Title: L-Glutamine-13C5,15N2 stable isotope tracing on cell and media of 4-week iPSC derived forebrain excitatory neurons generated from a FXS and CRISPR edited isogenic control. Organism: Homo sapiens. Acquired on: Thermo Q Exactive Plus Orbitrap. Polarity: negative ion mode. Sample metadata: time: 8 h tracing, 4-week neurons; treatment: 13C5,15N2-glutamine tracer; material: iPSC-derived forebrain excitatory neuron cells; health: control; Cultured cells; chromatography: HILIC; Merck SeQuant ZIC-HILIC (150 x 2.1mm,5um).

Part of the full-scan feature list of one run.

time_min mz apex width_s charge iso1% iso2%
8.57 225.089 5.7e5 27 1 14 -
8.57 188.057 5.6e5 29 - - -
8.57 200.094 5.5e5 26 - - -
8.57 96.055 5.4e5 45 - - -
8.57 191.057 5.3e5 26 - - -
8.57 147.030 5.2e5 20 - - -
8.57 156.056 5.1e5 45 - - -
8.57 160.062 5.0e5 19 - - -
8.57 96.008 5.0e5 19 - - -
8.57 178.061 5.0e5 26 - - -
8.57 140.045 4.9e5 19 - - -
8.57 174.078 4.7e5 45 - - -
8.57 193.072 4.7e5 45 - - -
8.57 203.093 4.7e5 45 - - -
8.57 151.050 4.5e5 37 - - -
8.57 191.093 4.5e5 36 - - -
8.57 205.073 4.4e5 26 - - -
8.57 164.082 4.3e5 45 - - -
8.57 135.030 4.2e5 13 - - -
8.57 211.073 4.2e5 26 - - -
8.57 165.077 4.0e5 43 - - -
8.57 162.078 4.0e5 26 - - -
8.57 158.035 4.0e5 26 - - -
8.57 241.084 3.9e5 14 1 4 24
8.57 135.019 3.9e5 20 - - -
8.57 105.031 3.9e5 13 - - -
8.57 158.071 3.8e5 26 - - -
8.57 115.014 3.8e5 9 - - -
8.57 176.046 3.7e5 23 - - -
8.57 199.073 3.7e5 19 - - -
8.57 177.041 3.6e5 19 - - -
8.57 118.004 3.5e5 19 - - -
8.57 203.057 3.4e5 19 - - -
8.57 176.082 3.4e5 26 - - -
8.57 79.029 3.3e5 37 - - -
8.57 162.030 3.2e5 20 - - -
8.57 172.051 3.1e5 26 - - -
8.57 170.046 3.0e5 26 - - -
8.57 218.068 3.0e5 24 - - -
8.57 180.077 2.9e5 26 - - -
8.57 141.029 2.9e5 30 - - -
8.57 232.084 2.8e5 14 - - -
8.57 143.035 2.8e5 6 - - -
8.57 117.045 2.7e5 26 - - -
8.57 72.008 2.7e5 23 - - -
8.57 149.035 2.7e5 26 - - -
8.57 189.041 2.6e5 19 - - -
8.57 153.030 2.6e5 19 - - -
8.57 212.057 2.5e5 45 - - -
8.57 201.089 2.4e5 20 - - -
8.57 230.068 2.4e5 20 - - -
8.57 182.056 2.3e5 19 - - -
8.57 168.041 2.3e5 19 - - -
8.57 137.071 2.1e5 49 - - -
8.57 126.030 2.1e5 43 - - -
8.57 217.084 2.0e5 33 - - -
8.57 119.035 1.9e5 7 - - -
8.57 192.077 1.9e5 45 - - -
8.57 100.998 1.9e5 7 - - -
8.57 180.041 1.9e5 9 - - -
8.57 187.098 1.8e5 30 - - -
8.57 126.019 1.8e5 26 - - -
8.57 155.045 1.8e5 43 - - -
8.57 197.058 1.8e5 24 - - -
8.57 168.077 1.8e5 17 - - -
8.57 188.082 1.8e5 24 - - -
8.57 167.057 1.7e5 37 - - -
8.57 153.066 1.7e5 19 - - -
8.57 194.056 1.7e5 17 - - -
8.57 231.100 1.7e5 19 - - -
8.57 215.057 1.6e5 26 - - -
8.57 264.101 1.6e5 20 - - -
8.57 281.116 1.6e5 19 - - -
8.57 214.109 1.6e5 30 - - -
8.57 164.057 1.5e5 43 - - -
8.57 206.068 1.5e5 19 - - -
8.57 249.089 1.5e5 26 - - -
8.57 129.045 1.5e5 22 - - -
8.57 174.030 1.5e5 13 - - -
8.57 139.061 1.4e5 40 - - -
8.57 188.046 1.4e5 17 - - -
8.57 216.052 1.4e5 13 - - -
8.57 188.065 1.3e5 23 - - -
8.57 141.019 1.3e5 22 - - -
8.57 211.062 1.3e5 13 - - -
8.57 238.085 1.3e5 20 - - -
8.57 250.085 1.2e5 6 - - -
8.57 204.052 1.2e5 7 - - -
8.57 308.127 1.1e5 22 - - -
8.57 204.077 1.0e5 11 - - -
8.57 154.025 1.0e5 6 - - -
8.57 236.094 1.0e5 4 - - -
8.57 223.083 9.5e4 7 - - -
8.57 197.046 9.3e4 7 - - -
8.57 446.152 5.4e5 12 - - -
8.57 257.116 2.3e5 19 - - -
8.57 267.100 2.3e5 14 - - -
8.59 278.001 7.0e5 13 - - -
8.59 196.062 5.7e5 45 - - -
8.59 174.066 5.4e5 26 - - -
8.59 89.013 5.0e5 26 - - -
8.59 155.035 4.3e5 26 - - -
8.59 142.040 3.9e5 26 - - -
8.59 121.029 3.8e5 6 - - -
8.59 281.087 3.8e5 14 1 4 -
8.59 243.100 3.8e5 26 - - -
8.59 213.078 3.0e5 26 - - -
8.59 197.083 2.7e5 11 - - -
8.59 215.093 2.6e5 45 - - -
8.59 251.105 2.2e5 19 - - -
8.59 186.067 2.2e5 26 - - -
8.59 141.066 1.9e5 45 - - -
8.59 297.022 1.3e5 9 - - -
8.59 267.012 1.3e5 9 - - -
8.59 280.095 1.2e5 15 - - -
8.59 138.019 1.2e5 29 - - -
8.59 199.098 1.2e5 22 - - -
8.59 140.034 1.2e5 22 - - -
8.59 296.127 1.1e5 37 - - -
8.59 217.109 1.1e5 7 - - -
8.59 253.042 1.0e5 9 - - -
8.60 283.132 9.1e4 17 - - -
8.62 216.089 7.6e5 26 - - -
8.62 210.078 6.5e5 45 - - -
8.62 183.067 5.4e5 45 - - -
8.62 169.051 4.7e5 45 - - -
8.62 119.060 4.5e5 46 - - -
8.62 199.062 4.0e5 26 - - -
8.62 115.029 3.2e5 17 - - -
8.62 185.046 3.0e5 24 - - -
8.62 190.062 2.9e5 26 - - -
8.62 219.088 2.7e5 45 - - -
8.62 130.050 2.4e5 20 - - -
8.62 143.035 2.4e5 7 - - -
8.62 158.054 2.3e5 43 - - -
8.62 181.051 2.0e5 37 - - -
8.62 95.060 2.0e5 66 - - -
8.62 149.082 1.8e5 24 - - -
8.62 215.068 1.7e5 26 - - -
8.62 144.027 1.6e5 13 - - -
8.62 163.050 1.6e5 19 - - -
8.62 254.105 1.5e5 20 - - -
8.62 131.060 1.5e5 26 - - -
8.62 187.081 1.5e5 19 - - -
8.62 170.072 1.5e5 26 - - -
8.62 163.069 1.3e5 35 - - -
8.62 171.030 1.2e5 19 - - -
8.62 201.041 1.2e5 17 - - -
8.62 207.052 1.1e5 19 - - -
8.62 119.048 1.0e5 17 - - -
8.62 276.101 9.9e4 24 - - -
8.62 103.029 8.9e4 10 - - -
8.64 178.072 1.7e5 37 - - -
8.64 214.048 1.7e5 11 - - -
8.64 192.088 1.4e5 12 - - -
8.64 215.105 1.4e5 12 - - -
8.64 133.065 1.3e5 14 - - -
8.67 151.070 1.3e5 7 - - -
8.67 146.024 1.2e5 14 - - -
8.69 76.987 6.6e5 6 - - -
8.69 100.998 2.6e5 4 - - -
8.69 119.035 2.5e5 6 - - -
8.69 227.105 2.2e5 9 - - -
8.69 99.055 1.4e5 20 - - -
8.69 238.073 1.2e5 20 1 9 -
8.69 233.104 9.5e4 19 - - -
8.69 78.958 9.0e4 6 - - -
8.71 96.968 2.0e5 29 - - -
8.74 136.043 8.2e5 10 - - -
8.74 246.100 2.1e5 20 - - -
8.74 231.089 1.9e5 5 - - -
8.74 256.084 1.3e5 24 - - -
8.74 283.095 1.3e5 9 - - -
8.74 256.095 1.2e5 6 - - -
8.74 235.074 1.2e5 16 - - -
8.74 272.116 1.0e5 7 - - -
8.74 298.106 1.0e5 7 - - -
8.74 238.109 1.0e5 14 - - -
8.74 144.066 9.2e4 7 - - -
8.76 117.020 5.1e5 6 - - -
8.76 135.030 3.4e5 6 - - -
8.76 188.093 2.9e5 43 - - -
8.76 132.029 2.8e5 12 - - -
8.76 112.003 1.5e5 7 - - -
8.76 119.035 1.3e5 7 - - -
8.76 106.043 1.2e5 10 - - -
8.76 270.111 1.1e5 36 - - -
8.76 91.049 1.0e5 6 - - -
8.76 131.081 9.1e4 9 - - -
8.79 469.204 4.4e5 10 1 21 -
8.79 80.010 9.3e4 7 - - -
8.81 140.034 1.1e5 30 - - -
8.86 117.020 7.0e5 7 - - -
8.86 200.057 5.8e5 17 - - -
8.86 135.030 5.2e5 17 - - -
8.86 73.016 4.9e5 6 - - -
8.86 229.084 3.5e5 10 - - -
8.86 217.073 3.5e5 19 - - -
8.86 226.073 3.4e5 10 - - -
8.86 121.029 3.4e5 16 - - -
8.86 239.105 3.0e5 10 - - -
8.86 242.105 3.0e5 10 - - -
8.86 240.089 2.9e5 10 1 5 -
8.86 146.046 2.9e5 16 - - -
8.86 144.019 2.8e5 12 - - -
8.86 223.074 2.6e5 10 1 5 -
8.86 218.104 2.5e5 19 - - -
8.86 269.116 2.4e5 10 - - -
8.86 244.084 2.3e5 10 - - -
8.86 119.035 2.2e5 10 - - -
8.86 227.068 2.2e5 6 - - -
8.86 257.116 2.2e5 9 - - -
8.86 282.111 2.1e5 10 - - -
8.86 181.071 1.9e5 128 - - -
8.86 252.100 1.9e5 10 - - -
8.86 195.067 1.8e5 12 - - -
8.86 96.044 1.8e5 58 - - -
8.86 273.111 1.7e5 10 - - -
8.86 258.100 1.7e5 10 - - -
8.86 222.078 1.7e5 10 - - -
8.86 199.098 1.6e5 16 - - -
8.86 226.110 1.6e5 9 - - -
8.86 226.084 1.6e5 3 - - -
8.86 294.111 1.6e5 9 1 7 -
8.86 259.095 1.6e5 9 - - -
8.86 239.069 1.6e5 9 - - -
8.86 176.093 1.6e5 16 - - -
8.86 145.040 1.6e5 9 - - -
8.86 242.068 1.6e5 10 - - -
8.86 106.043 1.5e5 12 - - -
8.86 201.041 1.5e5 7 - - -
8.86 221.067 1.5e5 30 - - -
8.86 188.046 1.5e5 23 - - -
8.86 141.019 1.4e5 10 - - -
8.86 217.109 1.4e5 16 - - -
8.86 148.070 1.4e5 16 - - -
8.86 257.079 1.4e5 10 - - -
8.86 278.116 1.3e5 10 - - -
8.86 244.120 1.3e5 6 - - -
8.86 227.094 1.3e5 10 - - -
8.86 240.100 1.3e5 10 - - -
8.86 224.057 1.2e5 4 - - -
8.86 215.105 1.2e5 17 - - -
8.86 260.079 1.2e5 7 - - -
8.86 252.089 1.2e5 9 - - -
8.86 129.045 1.2e5 10 - - -
8.86 269.080 1.2e5 4 - - -
8.86 156.066 1.1e5 13 - - -
8.86 241.121 1.1e5 10 - - -
8.86 102.018 9.8e4 7 - - -
8.86 262.095 9.7e4 4 - - -
8.86 245.116 9.6e4 10 - - -
8.86 83.032 9.5e4 14 - - -
8.86 243.089 9.4e4 10 - - -
8.86 290.116 9.3e4 6 - - -
8.86 271.132 9.1e4 9 - - -
8.86 256.121 8.9e4 9 - - -
8.91 220.084 2.2e5 10 - - -
8.91 234.099 1.5e5 9 - - -
8.91 207.052 1.4e5 16 - - -
8.91 229.073 1.4e5 9 - - -
8.91 208.934 1.3e5 10 - - -
8.91 284.127 1.1e5 7 - - -
8.91 245.079 1.1e5 10 - - -
8.91 270.100 9.0e4 10 - - -
8.93 143.035 3.8e5 16 - - -
8.93 119.043 1.5e5 17 - - -
8.93 197.058 1.4e5 20 - - -
8.93 165.066 1.3e5 39 - - -
8.93 208.062 1.2e5 42 - - -
8.93 174.030 1.1e5 14 - - -
8.95 159.030 5.8e5 17 - - -
8.95 109.003 3.6e5 6 - - -
8.95 182.046 3.2e5 19 - - -
8.95 173.957 2.2e5 76 - - -
8.95 164.065 2.1e5 45 - - -
8.95 124.014 2.0e5 16 - - -
8.95 136.014 1.9e5 16 - - -
8.95 160.070 1.8e5 23 - - -
8.95 167.045 1.8e5 17 - - -
8.95 216.052 1.7e5 12 - - -
8.95 190.081 1.6e5 12 - - -
8.95 129.029 1.6e5 13 - - -
8.95 127.014 1.6e5 6 - - -
8.95 106.043 1.6e5 10 - - -
8.95 139.014 1.4e5 12 - - -
8.95 204.052 1.4e5 16 - - -
8.95 285.111 1.3e5 10 - - -
8.95 119.048 1.3e5 10 - - -
8.95 93.027 1.3e5 12 - - -
8.95 173.065 1.3e5 10 - - -
8.95 179.093 1.2e5 14 - - -
8.95 171.030 1.2e5 12 - - -
8.95 233.068 1.1e5 10 - - -
8.95 204.077 1.1e5 16 - - -
8.95 156.031 1.1e5 10 - - -
8.95 235.083 1.0e5 9 - - -
8.95 144.066 1.0e5 19 - - -
8.95 160.087 9.5e4 7 - - -
8.95 232.120 9.4e4 7 - - -
8.95 223.083 9.4e4 7 - - -
9.00 175.025 1.3e5 14 - - -
9.00 128.071 9.2e4 20 - - -
9.03 140.965 1.0e5 10 - - -
9.05 117.020 4.2e5 13 - - -
9.05 80.010 1.0e5 20 - - -
9.07 143.035 2.5e5 9 - - -
9.07 119.035 1.3e5 7 - - -
9.07 278.034 9.6e4 10 - - -
9.10 170.996 2.1e5 101 - - -
9.12 190.017 4.8e5 26 - - -
9.12 211.999 1.4e5 17 - - -
9.12 158.081 1.3e5 172 - - -
9.12 191.019 1.3e5 19 - - -
9.12 208.934 1.2e5 17 - - -
9.12 133.065 1.1e5 26 - - -
9.15 122.966 1.0e5 20 - - -
9.17 76.987 2.5e5 9 - - -
9.19 232.925 2.6e5 75 - - -
9.24 145.013 3.1e5 9 - - -
9.24 174.954 1.6e5 76 - - -
9.24 109.003 1.5e5 13 - - -
9.24 149.071 1.3e5 19 - - -
9.24 215.105 1.0e5 9 - - -
9.24 207.052 9.8e4 9 - - -
9.24 105.037 9.3e4 6 - - -
9.27 117.020 5.1e5 7 - - -
9.27 143.035 3.1e5 16 - - -
9.27 176.046 3.0e5 16 - - -
9.27 260.999 2.6e5 13 - - -
9.27 158.054 1.9e5 14 - - -
9.27 119.035 1.8e5 10 - - -
9.27 214.109 1.4e5 10 - - -
9.27 182.056 1.4e5 49 - - -
9.27 186.041 1.4e5 14 - - -
9.27 151.070 1.3e5 14 - - -
9.27 176.065 1.3e5 17 - - -
9.27 106.048 1.2e5 16 - - -
9.27 168.077 1.2e5 17 - - -
9.27 188.046 1.2e5 13 - - -
9.27 163.069 1.1e5 19 - - -
9.27 119.048 1.0e5 13 - - -
9.27 198.042 1.0e5 7 - - -
9.27 139.014 9.7e4 26 - - -
9.27 239.016 7.2e5 12 - - -
9.29 228.089 5.1e5 16 - - -
9.29 135.030 3.9e5 12 - - -
9.29 232.084 2.5e5 10 - - -
9.29 244.084 2.1e5 10 - - -
9.29 144.019 1.9e5 14 - - -
9.29 267.100 1.7e5 10 - - -
9.29 215.068 1.6e5 14 - - -
9.29 197.058 1.6e5 9 - - -
9.29 230.068 1.5e5 16 - - -
9.29 131.060 1.4e5 14 - - -
9.29 122.054 1.3e5 37 - - -
9.29 195.067 1.2e5 9 - - -
9.29 138.019 9.9e4 78 - - -
9.29 127.014 9.5e4 23 - - -
9.31 76.969 7.3e5 16 - - -
9.31 129.045 1.1e5 13 - - -
9.31 120.011 1.0e5 7 - - -
9.34 255.100 3.5e5 10 - - -
9.34 253.085 2.3e5 10 - - -
9.34 223.074 2.3e5 10 - - -
9.34 269.116 1.9e5 10 - - -
9.34 252.100 1.8e5 10 - - -
9.34 164.057 1.7e5 17 - - -
9.34 164.065 1.7e5 33 - - -
9.34 227.068 1.6e5 3 - - -
9.34 259.095 1.5e5 10 - - -
9.34 247.031 1.3e5 10 - - -
9.34 204.077 1.3e5 9 - - -
9.34 253.121 1.3e5 3 - - -
9.34 229.073 1.2e5 10 - - -
9.34 148.070 1.1e5 17 - - -
9.34 121.003 1.1e5 20 - - -
9.34 235.083 1.1e5 7 - - -
9.34 148.087 1.0e5 7 - - -
9.34 276.100 1.0e5 4 - - -
9.34 136.039 9.8e4 12 - - -
9.34 99.055 9.7e4 42 - - -
9.34 213.186 9.4e4 43 - - -
9.34 265.121 9.3e4 4 - - -
9.34 203.076 9.2e4 9 - - -
9.36 123.044 1.0e5 27 - - -
9.39 209.090 1.2e5 13 - - -
9.39 291.094 1.1e5 13 - - -
9.39 637.293 1.0e5 10 1 27 -
9.39 329.133 4.3e5 13 1 16 -
9.41 117.020 4.5e5 6 - - -
9.41 133.013 4.4e5 13 - - -
9.41 187.108 4.3e5 13 - - -
9.41 76.987 3.7e5 7 - - -
9.41 115.014 2.9e5 17 - - -
9.41 97.003 2.2e5 19 - - -
9.41 84.019 2.1e5 25 - - -
9.41 103.002 1.9e5 16 - - -
9.41 168.041 1.7e5 7 - - -
9.41 119.035 1.5e5 7 - - -
